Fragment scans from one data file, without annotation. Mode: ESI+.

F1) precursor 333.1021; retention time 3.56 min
84.9600   897
163.0387   613
255.0912   771
273.1009   1000

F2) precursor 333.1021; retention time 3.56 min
84.9600   538
92.0260   1000
255.0894   711
273.0998   671

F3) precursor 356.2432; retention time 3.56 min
92.0283   1000
317.1337   765

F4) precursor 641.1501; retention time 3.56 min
641.1497   1000

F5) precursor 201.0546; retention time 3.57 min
201.0546   1000

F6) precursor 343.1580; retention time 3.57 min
230.0629   57
282.1705   180
283.1738   29
287.1257   345
288.1282   39
310.2017   1000
311.2050   161
332.1394   54
343.1580   178

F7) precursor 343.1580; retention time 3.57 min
79.0218   1000
145.1015   110
247.1341   138
265.1440   89

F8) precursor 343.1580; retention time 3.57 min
79.0218   1000
145.1010   77
247.1326   172
265.1444   118

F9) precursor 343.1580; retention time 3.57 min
79.0214   1000
92.0275   363

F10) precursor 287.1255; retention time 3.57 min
201.0546   158
222.1126   248
282.1702   527
283.1738   81
287.1255   1000

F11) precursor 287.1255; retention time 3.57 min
287.1257   1000

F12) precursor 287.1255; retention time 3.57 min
180.9837   99
287.1249   1000

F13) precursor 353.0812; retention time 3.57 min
314.0747   592
353.0812   1000

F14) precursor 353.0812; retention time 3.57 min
79.0218   383
149.0606   1000

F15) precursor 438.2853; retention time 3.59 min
329.1676   487
438.2853   1000

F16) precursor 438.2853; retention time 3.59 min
350.2314   576
438.2853   1000

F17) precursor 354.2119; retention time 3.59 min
266.0832   543
301.2011   665
354.2119   1000

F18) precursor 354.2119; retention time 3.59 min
139.1117   1000
157.1224   701

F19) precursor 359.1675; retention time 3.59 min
301.2011   665
354.2119   1000
359.1674   916

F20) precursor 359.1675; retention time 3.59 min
359.1680   1000

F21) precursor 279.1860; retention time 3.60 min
279.1862   1000

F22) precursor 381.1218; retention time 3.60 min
177.0547   408
181.0494   140
289.0709   1000
290.0747   160
381.1224   978

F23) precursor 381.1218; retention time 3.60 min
92.0252   853
92.0314   762
93.0704   718
107.0857   1000
342.1176   815

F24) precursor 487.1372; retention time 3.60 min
289.0709   1000
290.0747   160
381.1224   978
382.1227   133
487.1386   999

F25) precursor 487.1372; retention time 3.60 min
92.0266   459
448.1304   1000

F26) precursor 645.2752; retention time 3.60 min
381.1224   980
382.1227   133
487.1386   1000
488.1385   186
495.1245   417
507.1874   463
508.1888   138
645.2751   854

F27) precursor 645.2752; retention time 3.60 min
97.0286   1000
181.0500   460
211.0601   468

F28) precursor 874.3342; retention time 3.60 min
874.3354   1000

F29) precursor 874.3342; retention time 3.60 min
92.0272   1000
177.0549   826

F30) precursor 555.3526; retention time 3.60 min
491.2233   725
555.3527   1000

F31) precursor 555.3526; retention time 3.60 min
189.1636   1000

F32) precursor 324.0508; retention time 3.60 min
324.0508   1000

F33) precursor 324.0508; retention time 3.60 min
63.9985   29
79.0219   1000
185.0130   27
191.0351   28
197.0129   21
210.9925   32
218.0252   24
227.0234   33
285.0441   20
287.0282   24
294.0493   34
319.0518   21

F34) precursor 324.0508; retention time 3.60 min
63.9985   30
79.0219   1000
185.0127   32
191.0350   27
192.9807   21
197.0129   21
210.9927   26
218.0247   21
227.0232   45
287.0259   23
294.0482   35

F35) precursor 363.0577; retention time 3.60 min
241.1340   155
242.1374   24
267.1495   77
285.0426   62
287.0632   151
295.1368   31
295.1467   95
295.2160   85
309.1967   169
310.2001   31
313.1918   172
314.1955   38
323.0430   26
324.0508   938
325.0504   104
343.0821   187
344.0858   39
355.0692   34
363.0578   1000

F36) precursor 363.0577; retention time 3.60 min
63.9985   24
79.0219   1000
185.0124   24
191.0344   27
210.9923   21
227.0234   35
285.0431   37
287.0270   23
294.0495   41
319.0493   21
357.0287   66

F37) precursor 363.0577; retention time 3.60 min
63.9985   31
79.0219   1000
185.0128   30
191.0350   27
227.0240   27
285.0434   21
294.0488   33
357.0293   49

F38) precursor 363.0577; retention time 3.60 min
63.9985   25
79.0219   1000
185.0120   28
191.0347   29
227.0235   44
287.0270   25
294.0489   30
324.0501   21
357.0293   35

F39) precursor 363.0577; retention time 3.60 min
63.9986   22
79.0219   1000
92.0299   68
185.0127   22
210.9918   23
227.0237   36
287.0275   21
294.0489   42
324.0518   28
357.0281   33

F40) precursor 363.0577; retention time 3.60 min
61.0116   28
79.0219   1000
191.0346   39
227.0242   30
294.0484   47
357.0284   50

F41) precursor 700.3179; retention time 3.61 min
400.1293   1000
439.1370   832
511.3126   812
512.3154   298
700.3196   969

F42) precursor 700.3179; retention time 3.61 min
97.0286   998
163.0395   1000
209.1538   682
277.0699   861

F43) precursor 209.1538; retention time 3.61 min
209.1540   1000

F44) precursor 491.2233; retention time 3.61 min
491.2233   1000

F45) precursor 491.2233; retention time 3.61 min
179.1178   1000
197.1293   712

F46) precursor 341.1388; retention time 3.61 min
341.1389   1000

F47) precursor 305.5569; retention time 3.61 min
241.1340   1000
242.1374   157
267.1495   496
268.1536   118
285.0426   401
287.0632   976
288.0667   102
295.1368   203
295.1467   615
295.2160   546
296.1496   108
299.2123   108

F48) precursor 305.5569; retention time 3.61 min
79.0219   1000
92.0297   44
191.0340   90
218.0252   55
227.0242   55
285.0445   39
294.0484   87

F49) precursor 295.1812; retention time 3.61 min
295.1812   1000

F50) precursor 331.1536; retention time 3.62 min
331.2096   1000

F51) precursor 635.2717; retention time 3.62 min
341.1389   551
342.1418   118
493.1348   1000
494.1373   238
635.2722   433
